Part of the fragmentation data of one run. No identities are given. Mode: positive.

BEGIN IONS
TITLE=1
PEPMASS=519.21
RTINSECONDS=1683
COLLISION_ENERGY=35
415.9372 223
471.3573 195
473.1105 999
485.4577 247
486.4789 188
492.2999 571
493.3041 263
500.9207 879
502.3596 437
510.0715 267
END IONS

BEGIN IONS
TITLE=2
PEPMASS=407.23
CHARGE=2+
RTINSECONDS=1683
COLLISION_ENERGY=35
125.8975 62
213.1572 856
254.1794 450
310.2517 620
318.6206 47
350.3101 705
465.5293 50
505.3034 450
561.4060 999
602.3870 641
END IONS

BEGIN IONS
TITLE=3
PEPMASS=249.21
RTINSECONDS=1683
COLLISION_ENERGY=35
101.0823 52
116.8924 97
172.9222 999
174.8772 94
198.8239 54
201.1532 94
203.1004 106
212.9126 59
231.0345 597
243.9048 61
END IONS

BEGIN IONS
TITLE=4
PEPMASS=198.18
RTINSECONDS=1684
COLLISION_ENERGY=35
82.9821 999
94.9675 318
97.0219 313
110.9429 549
114.0174 368
120.9048 391
124.8973 379
138.9844 459
179.9893 531
181.0997 406
END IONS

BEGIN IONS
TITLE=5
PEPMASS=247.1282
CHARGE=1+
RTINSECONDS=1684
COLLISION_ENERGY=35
182.9882 72
201.0809 456
210.8613 268
212.0453 87
229.0165 999
230.0357 56
END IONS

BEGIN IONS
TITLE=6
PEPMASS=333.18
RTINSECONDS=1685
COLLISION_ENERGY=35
114.0609 999
128.0812 49
151.1876 60
244.1291 169
274.0305 139
287.2272 107
302.3225 93
310.0305 160
316.3329 175
317.1757 50
END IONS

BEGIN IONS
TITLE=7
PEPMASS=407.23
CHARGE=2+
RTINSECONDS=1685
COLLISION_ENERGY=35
195.0666 103
213.1140 661
254.0773 310
310.1501 474
350.2094 967
398.8900 95
498.6118 100
505.4400 98
561.3544 999
602.5976 641
END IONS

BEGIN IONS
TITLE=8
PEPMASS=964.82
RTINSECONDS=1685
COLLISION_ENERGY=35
761.5757 304
792.5599 999
831.6655 370
842.5549 956
949.6899 649
END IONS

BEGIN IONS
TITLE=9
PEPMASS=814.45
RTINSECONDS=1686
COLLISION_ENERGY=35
487.3182 259
505.3703 191
561.2505 417
658.5165 538
699.6337 192
716.8150 138
717.4600 468
796.4911 999
797.6282 910
798.4390 164
END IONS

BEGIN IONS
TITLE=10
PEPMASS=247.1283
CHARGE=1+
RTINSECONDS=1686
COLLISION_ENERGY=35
132.0357 32
183.0027 62
187.0434 39
201.0316 386
210.9111 259
212.0766 80
229.0335 999
230.1379 48
END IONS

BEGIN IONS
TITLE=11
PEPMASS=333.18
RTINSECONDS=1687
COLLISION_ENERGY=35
113.9865 999
177.9390 68
219.9203 80
282.0521 95
287.3451 97
292.0013 85
292.7933 245
300.1971 76
315.2657 608
316.0747 350
END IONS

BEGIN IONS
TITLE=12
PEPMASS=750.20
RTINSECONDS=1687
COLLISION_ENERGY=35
449.9288 84
466.3677 562
513.5011 319
531.1938 417
651.5540 337
732.5362 370
740.6232 999
END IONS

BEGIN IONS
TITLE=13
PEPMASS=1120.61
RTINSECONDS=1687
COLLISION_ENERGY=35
1112.6870 999
END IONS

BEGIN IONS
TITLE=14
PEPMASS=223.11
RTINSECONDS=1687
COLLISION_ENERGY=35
120.0322 999
177.0690 56
205.0776 76
206.0398 45
END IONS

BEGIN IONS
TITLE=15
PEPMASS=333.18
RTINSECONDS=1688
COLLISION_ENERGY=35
114.0192 999
179.1119 85
219.0226 58
238.8320 64
268.3216 62
273.9260 83
287.2543 68
289.0499 118
315.0328 529
316.1268 115
END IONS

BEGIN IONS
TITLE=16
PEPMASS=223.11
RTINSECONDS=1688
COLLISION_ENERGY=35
119.9788 999
195.0867 46
205.1620 36
206.1222 46
END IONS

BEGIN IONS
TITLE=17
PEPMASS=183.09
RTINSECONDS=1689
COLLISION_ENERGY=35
128.9418 94
141.9273 369
146.8790 493
164.9148 999
END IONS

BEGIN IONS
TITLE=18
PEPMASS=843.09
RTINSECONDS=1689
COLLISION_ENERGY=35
459.2333 340
524.3804 331
528.9474 126
623.2993 269
696.3504 217
727.7116 187
733.8169 403
794.2194 999
809.0018 263
823.5751 166
END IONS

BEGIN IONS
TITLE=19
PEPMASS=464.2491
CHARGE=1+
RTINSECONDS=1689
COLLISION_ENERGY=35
219.9716 124
247.2592 56
310.2806 76
312.2952 538
390.8459 126
402.3634 116
430.3383 81
435.4318 124
443.2398 999
448.6766 138
END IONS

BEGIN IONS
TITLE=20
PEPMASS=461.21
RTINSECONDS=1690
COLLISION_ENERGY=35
242.1589 999
443.3709 94
450.8336 49
END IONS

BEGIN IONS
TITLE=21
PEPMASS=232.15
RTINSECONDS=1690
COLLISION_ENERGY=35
84.9155 306
172.9694 999
214.2407 35
END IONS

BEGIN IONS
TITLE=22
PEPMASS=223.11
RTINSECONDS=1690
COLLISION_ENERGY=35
120.0081 999
177.0602 42
205.0443 63
END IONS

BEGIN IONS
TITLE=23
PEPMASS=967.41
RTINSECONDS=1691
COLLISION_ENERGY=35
415.2255 486
427.2313 415
541.6029 65
600.6205 424
748.1501 999
776.4066 92
811.0489 122
END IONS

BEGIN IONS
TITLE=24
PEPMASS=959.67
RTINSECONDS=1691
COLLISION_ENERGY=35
920.9467 999
END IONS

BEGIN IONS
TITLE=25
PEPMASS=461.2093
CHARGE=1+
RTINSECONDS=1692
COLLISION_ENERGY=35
242.1110 999
443.1461 66
END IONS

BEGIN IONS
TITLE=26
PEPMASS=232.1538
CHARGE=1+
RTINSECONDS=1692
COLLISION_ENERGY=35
144.0352 38
173.0186 999
END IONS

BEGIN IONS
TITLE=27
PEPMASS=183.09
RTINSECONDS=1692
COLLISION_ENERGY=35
128.9544 84
141.9238 328
146.9250 505
164.9901 999
END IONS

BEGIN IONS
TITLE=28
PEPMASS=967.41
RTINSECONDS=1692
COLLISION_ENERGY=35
956.2903 999
END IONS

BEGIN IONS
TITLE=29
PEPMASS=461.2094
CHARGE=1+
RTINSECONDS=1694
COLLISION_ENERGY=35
242.1426 999
445.7214 50
449.2725 42
454.3415 50
END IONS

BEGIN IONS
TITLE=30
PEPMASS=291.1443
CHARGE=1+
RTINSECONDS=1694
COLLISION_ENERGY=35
109.0188 207
124.1022 77
126.1051 40
153.1308 60
170.0200 421
224.1567 43
229.2123 245
245.2231 357
247.1468 999
273.1602 475
END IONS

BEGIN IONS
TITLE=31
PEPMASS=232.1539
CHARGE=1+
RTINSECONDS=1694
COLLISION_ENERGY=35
154.8085 41
173.0021 999
END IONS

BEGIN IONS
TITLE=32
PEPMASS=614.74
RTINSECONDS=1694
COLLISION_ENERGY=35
383.3790 258
516.0179 301
517.4211 360
552.3709 403
565.6849 341
582.9575 283
588.0475 281
593.7661 606
597.1910 241
605.7175 999
END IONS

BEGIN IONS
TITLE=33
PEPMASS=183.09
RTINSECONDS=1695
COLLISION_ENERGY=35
128.9675 105
141.8869 396
146.8208 468
164.9995 999
END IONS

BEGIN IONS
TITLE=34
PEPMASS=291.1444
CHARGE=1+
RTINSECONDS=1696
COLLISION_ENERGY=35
108.9493 183
123.9735 49
125.8727 70
153.0159 104
170.0656 430
224.1955 79
229.1344 188
245.0872 440
247.2174 999
273.1345 485
END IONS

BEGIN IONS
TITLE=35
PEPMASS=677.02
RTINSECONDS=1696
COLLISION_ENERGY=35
244.9860 246
533.5598 430
541.3719 298
559.1304 98
566.9431 999
614.2961 434
658.4444 685
END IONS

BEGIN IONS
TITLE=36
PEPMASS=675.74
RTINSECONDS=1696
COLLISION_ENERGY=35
237.1046 535
408.2846 369
542.6741 288
558.4768 259
639.3965 628
648.4784 516
658.2174 999
659.6545 231
662.7783 790
666.1381 490
END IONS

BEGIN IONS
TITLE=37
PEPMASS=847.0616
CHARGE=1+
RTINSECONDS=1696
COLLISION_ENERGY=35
457.2620 191
514.2593 476
573.1349 473
692.9266 176
793.6509 999
END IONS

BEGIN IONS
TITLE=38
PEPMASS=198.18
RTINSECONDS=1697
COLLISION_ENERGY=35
69.0992 650
82.8944 681
92.9243 345
96.8927 783
106.9449 277
121.0980 242
137.0190 311
156.8392 246
174.9492 546
181.1936 999
END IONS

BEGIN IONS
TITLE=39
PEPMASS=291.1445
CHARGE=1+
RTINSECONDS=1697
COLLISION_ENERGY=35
108.9326 146
124.1406 80
153.0434 107
169.9920 397
212.2704 35
224.0956 72
229.2371 199
245.1378 449
247.1443 999
273.0932 570
END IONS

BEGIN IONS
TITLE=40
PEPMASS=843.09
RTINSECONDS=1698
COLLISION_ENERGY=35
441.2036 65
561.1682 110
674.4686 145
727.1469 216
744.4115 197
745.3262 136
793.9589 153
796.7797 695
826.3826 193
829.2133 999
END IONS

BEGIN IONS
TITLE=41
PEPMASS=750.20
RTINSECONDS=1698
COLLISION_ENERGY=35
424.0850 301
441.7067 434
538.6155 300
559.5451 350
592.2225 999
603.0409 957
616.7081 418
653.4388 264
687.0217 299
731.4642 697
END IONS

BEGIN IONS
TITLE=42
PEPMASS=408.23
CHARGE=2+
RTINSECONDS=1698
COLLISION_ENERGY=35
213.0508 261
254.1620 499
310.1160 166
350.4324 933
398.8503 110
505.4471 183
561.4449 999
562.4005 305
602.5508 420
603.5097 170
END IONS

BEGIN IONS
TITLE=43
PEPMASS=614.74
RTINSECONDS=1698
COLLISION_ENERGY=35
429.4911 278
452.7482 237
500.5023 666
516.3453 687
517.2606 953
520.9714 809
538.4852 481
556.6947 219
595.7698 999
597.5285 463
END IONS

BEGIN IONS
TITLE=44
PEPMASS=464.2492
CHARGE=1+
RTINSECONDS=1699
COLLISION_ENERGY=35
310.2626 999
349.1913 71
446.0582 36
END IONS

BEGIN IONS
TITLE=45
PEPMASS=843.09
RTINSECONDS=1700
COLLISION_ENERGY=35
608.3333 514
623.3268 277
716.9501 360
745.0678 475
799.5943 262
816.4345 339
817.2204 310
824.4424 378
827.7473 236
829.3109 999
END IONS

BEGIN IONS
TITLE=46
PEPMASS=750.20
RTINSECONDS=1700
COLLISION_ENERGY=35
371.3460 166
504.0076 280
550.5541 197
558.1061 176
587.6401 174
588.5527 201
603.2555 999
621.8079 165
689.3320 297
711.6584 746
END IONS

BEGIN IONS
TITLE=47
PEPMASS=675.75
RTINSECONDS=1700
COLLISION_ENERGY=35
542.3710 222
561.5004 331
572.3423 376
578.2682 250
579.9299 282
637.9730 606
657.8908 212
660.4045 821
662.5870 600
666.7839 999
END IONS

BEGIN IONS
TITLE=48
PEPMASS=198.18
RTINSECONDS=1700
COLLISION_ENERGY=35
92.9533 478
95.0306 351
96.8848 999
100.0983 286
106.9770 367
111.0481 331
120.9700 524
156.9238 348
179.8770 730
181.0661 412
END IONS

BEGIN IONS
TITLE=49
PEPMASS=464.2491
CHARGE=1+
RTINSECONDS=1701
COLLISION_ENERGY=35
213.1418 56
310.1806 999
349.3029 43
END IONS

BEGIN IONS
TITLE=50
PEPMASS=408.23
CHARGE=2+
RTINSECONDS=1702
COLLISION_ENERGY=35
213.1355 98
254.2372 412
301.8561 83
350.4637 999
398.8356 105
505.2874 159
561.3718 621
562.5098 101
602.4273 370
603.3014 88
END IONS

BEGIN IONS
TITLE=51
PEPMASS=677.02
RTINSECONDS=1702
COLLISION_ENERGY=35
341.2952 227
397.0789 166
448.4804 160
455.0059 208
587.3869 521
596.8537 233
617.7411 317
648.9503 999
659.0452 396
669.1195 358
END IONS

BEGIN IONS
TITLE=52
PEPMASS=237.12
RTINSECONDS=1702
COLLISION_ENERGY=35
120.0256 999
191.1621 40
219.1665 85
220.0374 93
END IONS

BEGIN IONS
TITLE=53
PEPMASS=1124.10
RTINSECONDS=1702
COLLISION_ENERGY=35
636.2166 500
877.4465 156
878.9585 159
927.7997 364
961.6877 357
1074.5143 999
1088.1552 616
1103.9623 175
END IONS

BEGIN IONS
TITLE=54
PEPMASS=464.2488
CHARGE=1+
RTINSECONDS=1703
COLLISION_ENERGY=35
213.1984 38
252.0575 34
310.2347 999
347.7601 37
349.3879 103
446.1444 32
455.3984 38
END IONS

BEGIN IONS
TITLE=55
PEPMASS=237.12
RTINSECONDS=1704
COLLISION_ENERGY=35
120.0313 999
191.0686 88
208.0963 40
219.0264 78
220.0924 58
END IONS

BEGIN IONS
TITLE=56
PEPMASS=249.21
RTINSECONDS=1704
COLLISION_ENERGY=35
103.9557 515
114.8811 357
173.0482 999
175.1805 128
201.1125 141
203.1862 104
207.9284 146
231.0469 821
232.2836 190
239.7636 84
END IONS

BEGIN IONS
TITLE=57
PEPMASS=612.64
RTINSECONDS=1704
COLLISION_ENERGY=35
376.1771 121
415.2897 125
466.3699 481
473.4556 135
481.0765 253
505.4682 999
567.2328 517
578.1115 516
594.4957 267
601.5812 923
END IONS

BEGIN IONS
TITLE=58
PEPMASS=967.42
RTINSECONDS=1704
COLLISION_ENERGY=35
529.0587 999
541.0664 212
686.3376 172
810.4083 167
869.0629 594
930.3576 500
931.4785 402
937.0856 417
948.8445 617
END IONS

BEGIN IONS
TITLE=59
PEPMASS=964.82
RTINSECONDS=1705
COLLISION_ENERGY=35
384.3072 523
788.9620 514
831.0063 999
END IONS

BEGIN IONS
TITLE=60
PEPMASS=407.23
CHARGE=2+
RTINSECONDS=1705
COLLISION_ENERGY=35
213.1303 649
254.2079 200
310.2266 383
350.2704 923
375.2220 80
398.8274 301
471.6040 70
505.3906 209
561.4633 999
602.4976 748
END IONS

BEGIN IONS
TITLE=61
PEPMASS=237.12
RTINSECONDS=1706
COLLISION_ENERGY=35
119.9361 999
219.0497 54
219.7960 82
END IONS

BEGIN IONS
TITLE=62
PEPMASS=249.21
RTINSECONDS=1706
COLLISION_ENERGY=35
100.8714 58
103.9593 234
149.8843 52
172.9253 999
174.9750 127
201.1828 118
203.1033 100
213.1075 100
214.1161 40
230.9630 399
END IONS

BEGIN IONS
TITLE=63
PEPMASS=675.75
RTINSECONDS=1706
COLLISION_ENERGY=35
339.9726 214
451.9304 152
530.4398 82
560.5162 117
566.4503 445
588.6470 511
629.0551 999
649.8221 267
658.1379 445
666.9885 57
END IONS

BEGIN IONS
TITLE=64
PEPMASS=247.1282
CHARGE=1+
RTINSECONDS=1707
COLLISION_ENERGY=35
132.0657 36
183.0125 58
187.1291 32
201.0710 352
210.9365 254
212.0735 96
229.0164 999
230.1260 51
END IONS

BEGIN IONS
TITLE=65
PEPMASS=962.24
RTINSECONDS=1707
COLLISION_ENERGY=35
626.4611 286
644.1727 509
707.1126 271
740.4957 247
787.3488 273
815.7318 999
861.7667 506
862.3896 738
926.1046 677
945.0247 618
END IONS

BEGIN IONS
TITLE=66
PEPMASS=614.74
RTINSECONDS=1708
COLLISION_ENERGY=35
418.8069 663
438.0245 681
532.1853 613
556.4359 912
557.6667 576
571.6555 584
580.7091 999
592.4721 577
597.4113 589
602.7327 985
END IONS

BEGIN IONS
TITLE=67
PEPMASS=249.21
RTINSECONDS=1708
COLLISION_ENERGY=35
101.0916 48
103.9317 390
117.0437 63
172.9603 999
174.9994 71
201.1549 57
202.9951 62
212.8295 109
231.0824 414
232.0818 265
END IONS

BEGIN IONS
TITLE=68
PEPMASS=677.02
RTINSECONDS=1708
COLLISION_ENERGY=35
331.0711 106
376.4220 141
608.0654 308
639.7947 386
664.5790 999
END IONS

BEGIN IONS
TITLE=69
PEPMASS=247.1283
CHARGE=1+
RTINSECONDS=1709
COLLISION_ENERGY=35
132.0667 33
182.9135 47
187.0350 32
201.0657 295
210.8382 230
211.9662 88
228.9837 999
230.0748 53
END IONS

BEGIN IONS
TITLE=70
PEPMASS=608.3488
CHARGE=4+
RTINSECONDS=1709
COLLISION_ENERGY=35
667.3806 555
1881.5305 999
1906.5774 232
1931.1466 274
1936.3055 496
1963.4011 229
1977.6180 352
1993.5134 574
1996.8510 724
1998.1857 401
END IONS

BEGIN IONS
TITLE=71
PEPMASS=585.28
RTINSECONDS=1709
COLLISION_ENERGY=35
323.3511 267
351.2447 657
410.1208 86
419.8373 242
431.2882 298
438.2346 999
438.8635 355
502.3758 181
537.6655 150
567.1625 293
END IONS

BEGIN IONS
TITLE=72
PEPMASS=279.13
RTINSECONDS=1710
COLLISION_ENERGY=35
115.9421 199
128.1165 77
135.9735 220
186.1452 93
204.9316 199
206.1202 194
236.2147 71
257.2557 79
261.0775 93
262.1032 999
END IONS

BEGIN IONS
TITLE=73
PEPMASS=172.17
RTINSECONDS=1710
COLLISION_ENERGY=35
72.9315 61
85.9261 32
126.0440 156
126.9475 32
130.8987 999
132.0267 43
154.0790 358
END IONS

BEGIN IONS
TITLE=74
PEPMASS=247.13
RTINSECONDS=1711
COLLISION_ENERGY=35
182.9608 97
201.1423 352
210.8512 293
212.0638 125
229.0234 999
230.1231 43
END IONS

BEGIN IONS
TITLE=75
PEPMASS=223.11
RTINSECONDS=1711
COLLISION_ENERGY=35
120.0413 999
204.9666 41
205.9643 45
END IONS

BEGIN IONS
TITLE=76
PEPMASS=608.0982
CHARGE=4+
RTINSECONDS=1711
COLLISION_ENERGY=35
667.4669 458
1789.5170 999
1863.8284 181
1953.6735 268
1960.2307 675
1968.5043 260
1974.0276 111
1993.7540 300
1996.3160 617
1999.7102 177
END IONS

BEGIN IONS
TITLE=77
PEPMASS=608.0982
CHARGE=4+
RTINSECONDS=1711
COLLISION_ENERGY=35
667.2531 999
1913.7805 939
1925.6586 346
1933.6101 252
1966.2406 283
1968.7048 214
1976.5531 371
1984.6227 560
1988.7966 348
1998.3035 210
END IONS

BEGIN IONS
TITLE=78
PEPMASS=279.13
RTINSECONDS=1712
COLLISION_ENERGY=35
115.9692 459
135.9730 273
149.0781 116
166.8804 91
204.8069 439
235.0623 55
237.7411 56
247.0208 61
261.0797 211
262.1712 999
END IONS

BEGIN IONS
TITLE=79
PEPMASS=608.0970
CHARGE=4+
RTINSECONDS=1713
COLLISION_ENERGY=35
413.0564 80
431.0521 75
667.3911 999
747.4942 65
1864.7177 259
1892.0602 102
1906.0924 99
1969.5984 109
1989.1012 231
1989.9581 101
END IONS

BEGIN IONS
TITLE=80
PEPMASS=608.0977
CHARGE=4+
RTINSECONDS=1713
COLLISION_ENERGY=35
578.4614 80
599.4330 124
667.4174 999
1897.9325 76
1946.7836 92
1977.7911 132
1980.3297 226
1990.3684 112
1991.8517 345
1999.1829 223
END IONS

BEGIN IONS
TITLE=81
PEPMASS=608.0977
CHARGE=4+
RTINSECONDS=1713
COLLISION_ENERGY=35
667.2766 572
747.1583 81
1923.1923 78
1932.3527 158
1960.2142 73
1962.6692 187
1968.3591 142
1973.6121 999
1984.3011 260
1992.9213 89
END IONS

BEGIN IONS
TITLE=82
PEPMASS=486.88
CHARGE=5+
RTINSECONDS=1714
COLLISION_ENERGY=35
434.0317 999
461.1378 153
498.6551 169
500.8393 338
518.5446 128
543.7713 129
578.3058 354
680.4252 146
1966.2260 158
1975.1329 494
END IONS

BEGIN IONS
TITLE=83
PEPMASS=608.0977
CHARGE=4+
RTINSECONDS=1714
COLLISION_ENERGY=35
413.1544 97
431.0775 90
667.5565 999
724.9371 114
1845.3405 392
1883.4408 136
1886.5350 117
1922.2728 101
1991.6290 865
1998.0216 175
END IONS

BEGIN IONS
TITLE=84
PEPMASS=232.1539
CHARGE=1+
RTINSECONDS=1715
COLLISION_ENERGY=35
84.9040 351
172.9669 999
END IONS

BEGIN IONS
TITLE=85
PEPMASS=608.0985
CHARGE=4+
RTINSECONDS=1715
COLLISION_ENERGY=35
413.1974 94
431.1217 67
599.3558 124
667.5234 999
691.0602 59
724.6721 77
747.2940 51
1975.1791 55
1982.2047 52
1989.7742 47
END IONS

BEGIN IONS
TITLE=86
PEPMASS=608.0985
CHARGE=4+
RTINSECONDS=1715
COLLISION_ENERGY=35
413.1747 120
599.3384 112
667.2360 999
691.0026 92
1928.5446 100
1937.7961 347
1952.2782 111
1975.3250 90
1993.4774 122
1994.6140 111
END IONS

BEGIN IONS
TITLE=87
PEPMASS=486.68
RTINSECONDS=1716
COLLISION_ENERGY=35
388.8236 35
413.3344 42
422.2682 74
431.3100 45
434.0498 999
442.8070 65
457.6938 70
460.4209 170
461.1199 246
469.3329 118
END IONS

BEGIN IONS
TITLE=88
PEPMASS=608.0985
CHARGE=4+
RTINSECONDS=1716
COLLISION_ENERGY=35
413.2189 130
431.1799 59
667.5439 999
724.6302 118
747.4946 52
1957.6765 120
1966.7172 93
1974.4060 63
1988.0398 339
1989.2415 49
END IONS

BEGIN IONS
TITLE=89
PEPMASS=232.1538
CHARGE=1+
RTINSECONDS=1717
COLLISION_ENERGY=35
84.9128 337
173.0416 999
END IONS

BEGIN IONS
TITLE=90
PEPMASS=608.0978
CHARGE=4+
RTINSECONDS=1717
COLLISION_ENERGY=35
413.1666 109
431.0904 75
599.5019 52
667.4743 999
724.8851 73
747.2254 38
1918.4114 72
1952.9865 243
1965.4379 226
1969.6661 42
END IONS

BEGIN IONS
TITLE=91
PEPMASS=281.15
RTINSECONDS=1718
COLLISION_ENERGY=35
135.9376 129
182.0443 999
235.1484 122
263.1349 133
264.0345 139
264.9170 34
END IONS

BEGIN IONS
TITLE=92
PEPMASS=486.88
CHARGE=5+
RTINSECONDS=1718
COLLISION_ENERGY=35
433.9527 999
460.7904 170
500.7968 412
543.8035 214
578.4258 440
1823.2001 191
1836.8539 241
1868.7450 354
1977.3180 157
1989.9550 964
END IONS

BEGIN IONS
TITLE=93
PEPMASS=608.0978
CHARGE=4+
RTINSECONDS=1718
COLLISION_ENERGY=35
413.1361 213
431.1071 104
599.2758 179
667.3497 999
668.0373 346
724.6713 99
1955.1700 191
1990.3097 86
1991.0702 286
1992.8656 140
END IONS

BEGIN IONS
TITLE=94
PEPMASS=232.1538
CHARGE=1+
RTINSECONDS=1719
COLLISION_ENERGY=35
84.8862 350
172.9436 999
END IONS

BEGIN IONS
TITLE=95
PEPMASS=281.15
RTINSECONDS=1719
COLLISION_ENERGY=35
135.9906 144
164.9902 32
182.0445 999
235.1028 156
263.0001 135
264.1368 149
END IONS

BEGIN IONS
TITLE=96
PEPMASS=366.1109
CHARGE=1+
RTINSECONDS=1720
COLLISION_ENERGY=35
348.0208 47
349.1051 999
END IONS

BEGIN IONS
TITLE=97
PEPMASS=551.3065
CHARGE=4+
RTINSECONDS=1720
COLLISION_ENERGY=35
413.2340 155
511.8442 317
542.6789 598
591.5571 999
612.1315 281
648.9708 263
1803.6307 275
1919.2239 153
1972.3422 958
1983.1163 225
END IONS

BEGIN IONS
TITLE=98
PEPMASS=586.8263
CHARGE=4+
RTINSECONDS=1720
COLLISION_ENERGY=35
413.1616 194
431.1133 181
639.1519 999
1893.1132 386
1935.0372 231
1940.8734 220
1964.7623 179
1971.2406 261
1973.3390 167
1983.5070 458
END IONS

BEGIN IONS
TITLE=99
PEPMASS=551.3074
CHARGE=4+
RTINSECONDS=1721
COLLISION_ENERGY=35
511.9784 179
591.7912 999
1928.7117 570
1934.8112 416
1944.7208 276
1957.6754 200
1963.6866 735
1965.2136 693
1987.0266 794
1998.6068 408
END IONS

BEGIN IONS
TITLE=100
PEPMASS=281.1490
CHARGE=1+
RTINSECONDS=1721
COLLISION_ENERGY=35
136.0612 151
181.9771 999
235.1377 113
262.9140 121
264.0939 138
END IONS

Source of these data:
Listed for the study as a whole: food metagenome, blank sample
Mass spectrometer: LTQ-FT (Thermo Fisher Scientific)
This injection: food: Pork sausage Vienna; organism: food metagenome
Project: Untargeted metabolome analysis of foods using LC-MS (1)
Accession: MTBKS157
